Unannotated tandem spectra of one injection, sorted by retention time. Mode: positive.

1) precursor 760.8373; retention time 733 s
137.057;6%
158.964;8%
178.098;6%
200.953;6%
216.924;48%
218.917;8%
221.103;6%
226.951;100%
237.110;6%
263.118;7%
269.134;6%
279.148;9%
327.141;6%
336.146;6%
344.871;7%
352.895;35%
354.892;10%
354.993;8%
362.929;14%
420.892;19%
430.924;11%
757.619;6%

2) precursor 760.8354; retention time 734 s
123.039;9%
137.053;7%
158.961;16%
179.070;9%
181.083;8%
200.952;8%
212.099;7%
216.922;41%
226.950;100%
253.103;9%
267.112;7%
277.146;9%
284.909;17%
309.136;7%
311.146;8%
352.894;50%
362.927;12%
397.194;7%
420.887;17%
422.881;11%
488.868;7%
757.383;9%

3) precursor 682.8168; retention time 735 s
121.062;14%
123.041;20%
158.964;31%
181.080;22%
193.084;21%
206.896;13%
209.077;12%
216.922;100%
219.139;13%
226.950;78%
237.105;12%
253.105;16%
277.142;19%
289.066;13%
295.152;25%
296.155;15%
307.150;12%
311.142;13%
352.899;18%
379.182;12%
410.865;19%
459.254;13%

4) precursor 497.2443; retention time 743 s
90.976;41%
123.041;14%
137.056;7%
158.962;100%
175.038;8%
179.068;12%
193.081;8%
197.087;5%
209.080;6%
209.114;5%
211.094;9%
226.953;48%
237.117;4%
252.115;7%
295.157;5%
323.140;4%
367.173;5%
494.229;5%
495.254;10%
495.299;5%
497.252;5%

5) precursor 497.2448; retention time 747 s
83.059;7%
90.977;71%
123.040;13%
135.040;7%
137.059;16%
158.964;100%
165.052;6%
175.026;6%
177.086;6%
179.067;24%
179.106;6%
181.084;8%
193.082;8%
197.081;7%
223.092;7%
226.950;34%
235.093;7%
237.111;20%
295.156;8%
307.163;6%
365.186;7%
495.257;9%

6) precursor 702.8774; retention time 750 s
123.040;9%
137.057;6%
158.963;16%
200.950;9%
209.081;6%
211.096;5%
216.919;6%
223.094;6%
226.950;100%
227.955;4%
294.939;9%
311.141;5%
362.926;16%
381.189;5%
430.917;7%
699.618;4%

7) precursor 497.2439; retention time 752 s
83.062;8%
90.976;100%
123.040;15%
152.072;5%
158.963;89%
163.075;7%
177.088;7%
179.068;15%
179.102;5%
193.082;8%
194.087;7%
195.095;9%
197.077;5%
226.951;54%
235.132;10%
237.110;18%
251.084;10%
251.128;9%
253.141;8%
271.113;6%
494.238;5%
495.310;5%

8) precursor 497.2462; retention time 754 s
83.060;13%
90.976;81%
121.100;6%
123.039;11%
138.062;6%
158.962;100%
161.021;6%
177.089;11%
193.085;13%
197.080;11%
207.061;6%
209.080;6%
226.950;78%
249.111;6%
251.130;9%
265.106;6%
293.130;6%
318.790;6%
323.151;7%
409.228;7%
437.195;8%
495.265;13%

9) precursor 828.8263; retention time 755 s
90.976;10%
158.963;20%
200.954;8%
216.921;35%
218.919;11%
225.933;6%
226.952;100%
237.107;9%
251.077;7%
288.941;6%
293.134;6%
294.939;6%
312.062;6%
352.897;22%
354.888;9%
362.928;27%
420.884;41%
422.889;12%
430.915;22%
488.865;15%
490.860;6%
826.716;7%

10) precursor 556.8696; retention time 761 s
82.944;9%
90.975;18%
132.987;6%
158.964;49%
165.050;11%
175.036;7%
179.101;11%
193.082;7%
197.078;7%
200.953;9%
216.921;68%
218.918;21%
226.950;100%
235.133;6%
237.102;11%
257.112;6%
265.104;7%
283.114;6%
351.177;8%
365.187;7%
425.210;7%
553.307;8%

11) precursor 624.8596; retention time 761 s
90.976;7%
123.040;5%
216.922;11%
218.919;5%
226.950;15%
352.901;4%
477.990;4%
540.002;14%
558.019;10%
622.031;100%
623.030;17%

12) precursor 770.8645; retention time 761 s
90.976;9%
123.043;14%
137.056;12%
158.965;12%
181.082;8%
216.920;18%
226.950;100%
237.110;6%
293.174;7%
294.943;9%
295.156;6%
297.129;7%
299.141;5%
311.140;7%
336.922;6%
339.142;5%
355.054;5%
362.923;21%
385.175;9%
430.914;21%
449.263;6%
494.942;6%

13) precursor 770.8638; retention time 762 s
137.058;4%
158.962;12%
200.953;7%
216.922;10%
226.951;100%
227.950;4%
237.109;8%
277.138;4%
294.939;5%
296.994;5%
323.147;4%
352.897;5%
362.923;21%
412.853;4%
430.914;13%
480.845;4%
498.902;5%
712.660;5%
767.512;5%
767.721;13%
768.736;5%

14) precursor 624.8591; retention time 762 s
216.923;11%
226.950;20%
477.990;4%
540.004;16%
558.019;6%
622.028;100%
623.032;20%

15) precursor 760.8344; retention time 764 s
90.975;21%
119.009;6%
137.057;7%
158.964;13%
198.957;6%
200.954;13%
216.925;35%
218.918;17%
226.952;100%
237.110;11%
269.139;7%
284.909;6%
294.942;6%
352.899;27%
354.889;6%
362.923;21%
367.174;8%
369.190;8%
420.883;19%
422.876;6%
425.231;6%
430.913;13%

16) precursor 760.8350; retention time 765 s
80.947;9%
123.042;11%
158.964;22%
177.089;8%
195.103;8%
200.951;13%
209.075;10%
216.924;36%
218.922;21%
226.950;100%
251.092;8%
253.104;10%
327.143;9%
336.932;10%
352.895;26%
353.904;11%
354.892;11%
362.921;15%
420.884;12%
441.201;9%
488.875;8%
757.685;10%

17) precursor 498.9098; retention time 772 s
90.976;22%
123.041;9%
158.963;40%
209.080;5%
226.951;100%
227.953;4%
237.109;7%
497.237;9%

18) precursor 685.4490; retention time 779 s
90.975;16%
123.043;20%
132.990;16%
137.056;13%
158.965;24%
181.081;11%
197.078;27%
209.076;21%
216.924;79%
217.925;9%
218.918;25%
226.950;100%
265.108;9%
283.115;11%
342.864;11%
352.903;17%
393.225;11%
411.858;10%
627.551;9%
670.597;9%
683.334;9%
683.628;48%

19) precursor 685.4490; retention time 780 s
90.977;17%
123.042;21%
158.965;41%
164.082;8%
181.083;14%
189.045;8%
195.098;8%
197.079;8%
200.951;18%
206.892;11%
216.922;81%
218.923;23%
226.949;100%
227.956;10%
237.109;10%
253.102;13%
311.145;11%
336.927;8%
412.848;9%
423.200;8%
683.340;10%
683.631;23%

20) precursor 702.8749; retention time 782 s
90.977;7%
158.963;15%
181.079;6%
216.917;5%
223.092;5%
226.951;100%
294.933;6%
362.926;26%
430.914;8%

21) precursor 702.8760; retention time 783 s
90.976;7%
158.963;17%
195.096;4%
200.952;11%
226.951;100%
243.943;5%
294.937;5%
362.927;15%
430.914;5%

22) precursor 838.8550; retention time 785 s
123.041;7%
158.964;10%
200.955;6%
216.922;15%
226.951;89%
265.019;6%
294.938;23%
310.917;4%
336.929;6%
362.927;100%
378.918;4%
394.894;6%
430.916;76%
436.878;5%
498.907;10%
504.853;6%
514.907;4%
534.263;5%
566.885;23%
634.878;12%
702.856;6%

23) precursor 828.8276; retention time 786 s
90.976;11%
123.039;5%
158.963;10%
200.953;8%
211.093;7%
216.921;39%
218.919;7%
219.062;6%
226.951;100%
294.939;15%
352.906;21%
354.897;13%
362.925;20%
420.890;43%
422.890;9%
430.910;21%
472.903;10%
488.879;17%
498.890;6%
556.867;8%
624.845;6%
818.775;5%

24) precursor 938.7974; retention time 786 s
158.965;21%
199.033;6%
209.076;7%
216.922;6%
226.951;100%
336.923;21%
362.922;14%
394.880;10%
396.887;7%
426.849;6%
430.915;17%
447.906;8%
462.876;11%
472.898;13%
498.902;17%
530.855;16%
540.887;9%
566.887;13%
598.861;14%
685.432;7%
734.830;11%
807.435;7%

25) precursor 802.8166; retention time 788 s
90.974;15%
137.061;6%
158.963;40%
200.950;36%
226.952;100%
227.957;7%
269.141;5%
294.938;6%
320.861;6%
326.880;6%
336.924;28%
362.925;32%
394.882;10%
396.890;7%
404.913;12%
420.902;7%
430.913;15%
446.901;6%
498.903;13%

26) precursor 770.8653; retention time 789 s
90.977;4%
158.965;9%
200.953;7%
226.952;100%
227.953;4%
294.936;12%
362.924;46%
430.913;26%
498.903;4%

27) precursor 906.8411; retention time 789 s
90.978;7%
158.965;17%
200.948;6%
226.951;100%
292.255;4%
294.935;13%
336.922;5%
352.897;5%
362.927;82%
363.922;7%
378.919;4%
394.893;5%
430.912;88%
431.921;9%
472.902;5%
498.902;47%
499.898;4%
566.887;24%
634.877;24%
702.867;7%
770.837;5%

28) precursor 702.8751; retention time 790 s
90.976;6%
158.963;14%
226.951;100%
227.955;4%
294.939;6%
362.925;21%
430.912;4%

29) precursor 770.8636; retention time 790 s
90.976;4%
158.963;15%
226.951;100%
294.937;9%
362.927;37%
430.914;22%
498.902;4%

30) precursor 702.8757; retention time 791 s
90.976;4%
158.963;17%
226.950;100%
362.925;15%
430.914;5%

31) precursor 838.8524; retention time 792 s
158.962;8%
226.950;100%
294.941;15%
362.925;75%
363.927;8%
430.913;89%
431.912;9%
498.900;16%
566.890;14%
702.857;4%

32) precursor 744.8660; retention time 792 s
83.061;8%
90.977;8%
158.963;9%
200.952;100%
201.958;6%
226.950;24%
336.927;81%
378.915;4%
404.910;25%
472.899;10%
540.882;6%

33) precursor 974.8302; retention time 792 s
158.962;9%
226.951;44%
294.936;10%
362.926;49%
430.913;100%
431.916;11%
498.902;51%
566.889;33%
634.875;24%
635.876;4%
702.863;9%
770.852;7%

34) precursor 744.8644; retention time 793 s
83.061;6%
200.952;100%
226.952;28%
268.939;5%
336.926;76%
378.912;4%
404.915;24%
472.903;14%
540.889;7%

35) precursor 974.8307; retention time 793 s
158.963;10%
200.955;5%
226.951;57%
294.944;11%
311.160;5%
362.927;60%
430.914;100%
431.910;7%
432.918;6%
498.901;45%
566.889;69%
634.878;24%
702.864;22%
770.850;17%
838.843;4%
906.821;4%

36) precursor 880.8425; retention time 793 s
90.977;9%
158.965;11%
200.951;46%
226.951;48%
294.936;8%
336.927;100%
337.921;7%
362.927;27%
404.914;83%
406.940;5%
408.837;5%
430.909;7%
446.903;7%
472.902;98%
473.904;13%
540.891;60%
541.897;5%
582.869;8%
608.878;22%
676.869;6%
744.851;6%
786.853;8%

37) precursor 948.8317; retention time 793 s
158.965;9%
159.968;7%
200.954;12%
226.952;53%
294.940;5%
336.927;40%
337.929;7%
362.925;16%
401.172;5%
404.917;64%
430.906;7%
472.902;100%
473.910;12%
498.907;10%
540.889;53%
542.892;6%
608.879;43%
609.925;6%
676.863;18%
744.831;5%
744.880;6%

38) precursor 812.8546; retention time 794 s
90.977;6%
158.964;10%
200.952;74%
226.953;66%
264.926;7%
319.151;5%
336.929;100%
363.176;6%
378.915;12%
404.912;42%
405.952;6%
472.896;31%
514.896;13%
540.889;11%
582.870;6%
650.862;5%
651.868;9%

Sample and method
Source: Homo sapiens
Mass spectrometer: maXis
Study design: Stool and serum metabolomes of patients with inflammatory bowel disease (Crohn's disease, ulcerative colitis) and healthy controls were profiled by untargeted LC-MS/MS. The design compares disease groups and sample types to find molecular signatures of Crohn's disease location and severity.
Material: feces
Clinical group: Crohn's disease
Dataset: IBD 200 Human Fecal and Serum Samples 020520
